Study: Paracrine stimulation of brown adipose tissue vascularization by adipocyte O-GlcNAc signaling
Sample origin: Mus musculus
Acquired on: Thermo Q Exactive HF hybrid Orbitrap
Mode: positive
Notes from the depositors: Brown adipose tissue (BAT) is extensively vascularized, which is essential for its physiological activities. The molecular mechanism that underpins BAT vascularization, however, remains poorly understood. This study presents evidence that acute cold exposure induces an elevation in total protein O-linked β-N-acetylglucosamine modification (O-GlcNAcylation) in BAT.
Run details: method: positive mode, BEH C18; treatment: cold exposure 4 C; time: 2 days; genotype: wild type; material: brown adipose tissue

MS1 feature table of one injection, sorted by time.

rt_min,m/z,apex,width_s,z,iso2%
7.47,161.012,1.7e6,24,-,-
7.47,102.970,4.2e5,6,-,-
7.48,161.970,9.4e5,261,-,-
7.48,134.997,9.2e5,14,-,-
7.48,327.008,3.9e5,4,-,-
7.48,140.068,3.9e5,8,-,-
7.48,329.005,3.4e5,4,-,-
7.49,134.118,1.2e6,13,-,-
7.49,224.063,4.6e5,17,-,-
7.50,125.986,9.4e5,7,-,-
7.51,141.959,4.5e6,5,-,-
7.52,102.970,4.2e5,7,-,-
7.53,73.065,4.0e6,2,-,-
7.53,143.959,2.7e6,2,-,-
7.53,140.962,2.0e6,12,-,-
7.53,217.123,4.3e5,3,-,-
7.54,163.039,4.8e6,2,1,-
7.54,132.958,1.8e6,111,-,-
7.54,318.210,5.9e5,2,-,-
7.54,149.096,4.6e5,9,-,-
7.54,237.079,4.4e5,22,-,-
7.55,259.094,3.4e6,3,1,-
7.55,237.112,2.8e6,3,1,-
7.55,149.024,2.0e6,3,1,-
7.55,205.086,3.6e5,3,-,-
7.56,116.986,5.2e6,11,-,-
7.56,229.141,4.0e6,31,-,-
7.56,276.199,3.7e6,3,1,-
7.56,275.273,2.2e6,2,-,-
7.56,296.256,1.2e6,3,1,-
7.56,127.979,9.5e5,140,-,-
7.56,275.269,6.5e5,3,-,-
7.56,123.055,6.1e5,106,-,-
7.56,178.985,4.8e5,229,-,-
7.57,141.959,5.1e6,5,1,-
7.57,87.081,2.8e6,53,-,-
7.57,91.039,1.9e6,8,-,-
7.57,211.131,1.8e6,3,1,-
7.57,153.128,1.7e6,3,1,-
7.57,171.138,1.3e6,3,1,-
7.57,125.986,1.2e6,5,-,-
7.57,103.075,1.0e6,130,-,-
7.57,135.117,5.0e5,3,-,-
7.57,256.264,4.7e5,5,1,-
7.57,129.030,4.3e5,174,-,-
7.57,291.112,3.5e5,4,-,-
7.57,277.072,3.4e5,20,-,-
7.58,387.180,7.3e5,3,1,-
7.58,209.154,5.3e5,3,-,-
7.59,145.955,1.1e6,310,-,-
7.59,362.326,1.1e6,3,1,-
7.59,409.162,6.2e5,3,-,-
7.60,300.199,5.2e6,3,1,5
7.60,272.259,4.6e6,3,1,-
7.60,116.986,4.6e6,4,-,-
7.60,73.065,3.8e6,4,-,-
7.60,333.167,2.6e6,3,1,-
7.60,244.264,4.6e5,3,-,-
7.61,141.959,4.8e6,4,-,-
7.61,250.119,1.9e6,4,1,-
7.61,242.211,4.9e5,4,1,-
7.61,227.201,1.7e6,3,1,-
7.61,249.182,8.0e5,2,-,-
7.62,231.159,1.0e6,4,1,-
7.62,253.141,1.0e6,4,1,-
7.62,245.175,4.9e5,4,-,-
7.62,102.970,4.2e5,32,-,-
7.62,214.253,4.1e5,3,-,-
7.62,296.258,3.3e5,4,-,-
7.64,213.149,9.4e5,4,1,-
7.65,290.269,3.6e6,3,1,-
7.66,432.238,7.1e5,3,1,-
7.67,415.211,1.7e6,3,1,-
7.67,159.969,1.1e6,236,-,-
7.67,437.193,1.1e6,3,1,-
7.67,460.269,4.3e5,3,1,-
7.68,200.237,3.8e6,4,1,-
7.68,161.096,3.5e5,4,-,-
7.69,277.180,5.8e5,3,1,-
7.69,141.091,3.6e5,3,-,-
7.70,150.113,2.1e6,5,-,-
7.72,116.986,4.5e6,8,-,-
7.72,223.169,3.6e5,4,-,-
7.73,143.959,2.6e6,14,-,-
7.73,224.165,1.2e6,2,1,-
7.73,312.253,4.5e5,4,1,-
7.73,246.146,4.4e5,2,-,-
7.74,150.113,2.2e6,4,-,-
7.74,161.060,3.6e5,3,-,-
7.75,167.070,2.1e6,3,1,-
7.75,254.211,1.1e6,3,1,-
7.75,276.193,5.3e5,3,1,-
7.75,217.084,4.6e5,3,-,-
7.77,258.206,5.6e5,4,-,-
7.78,125.986,1.3e6,12,-,-
7.78,107.049,6.1e5,3,-,-
7.78,254.175,5.8e5,3,-,-
7.78,259.130,5.6e5,3,-,-
7.78,172.095,3.7e5,16,-,-
7.80,265.180,4.1e6,3,1,-
